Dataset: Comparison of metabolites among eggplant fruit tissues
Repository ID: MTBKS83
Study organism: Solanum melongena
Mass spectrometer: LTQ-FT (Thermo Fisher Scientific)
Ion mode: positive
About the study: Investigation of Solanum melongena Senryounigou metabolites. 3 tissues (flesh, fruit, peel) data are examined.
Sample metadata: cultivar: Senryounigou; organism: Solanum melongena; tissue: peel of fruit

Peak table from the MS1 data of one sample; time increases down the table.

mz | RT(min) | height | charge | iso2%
1190.865 | 21.18 | 3.5e3 | 2 | -
721.198 | 21.23 | 2.4e3 | - | -
1171.281 | 21.23 | 1.8e3 | - | -
1214.385 | 21.27 | 2.7e3 | - | -
376.032 | 21.27 | 1.7e3 | - | -
517.154 | 21.32 | 1.9e3 | - | -
378.039 | 21.37 | 3.4e3 | - | -
236.184 | 21.37 | 2.2e3 | - | -
611.287 | 21.37 | 1.1e3 | - | -
304.638 | 21.41 | 1.2e3 | - | -
811.389 | 21.45 | 8.9e2 | - | -
236.179 | 21.45 | 7.5e2 | - | -
1198.902 | 21.50 | 3.4e3 | - | -
1198.434 | 21.50 | 1.6e3 | 2 | -
1197.973 | 21.55 | 1.9e3 | - | -
1198.271 | 21.55 | 1.6e3 | - | -
811.375 | 21.55 | 1.0e3 | - | -
391.286 | 21.60 | 2.4e3 | - | -
236.184 | 21.60 | 2.1e3 | - | -
810.394 | 21.60 | 1.7e3 | - | -
810.326 | 21.69 | 1.4e3 | - | -
1102.751 | 21.73 | 1.6e3 | - | -
376.019 | 21.78 | 2.0e3 | - | -
551.352 | 21.78 | 1.8e3 | - | -
1241.322 | 21.82 | 2.4e3 | - | -
822.307 | 21.82 | 1.3e3 | - | -
609.229 | 21.91 | 1.3e3 | - | -
405.449 | 21.91 | 9.3e2 | - | -
1168.866 | 21.95 | 2.5e3 | - | -
811.921 | 21.95 | 2.2e3 | - | -
378.016 | 21.95 | 2.1e3 | - | -
810.891 | 21.95 | 1.2e3 | - | -
304.639 | 21.95 | 1.1e3 | - | -
610.263 | 21.95 | 9.7e2 | - | -
376.053 | 22.00 | 1.0e3 | - | -
378.010 | 22.00 | 8.3e2 | - | -
1119.600 | 22.00 | 7.0e2 | - | -
517.088 | 22.04 | 1.5e3 | - | -
224.185 | 22.04 | 1.0e3 | - | -
521.260 | 22.08 | 3.9e3 | - | -
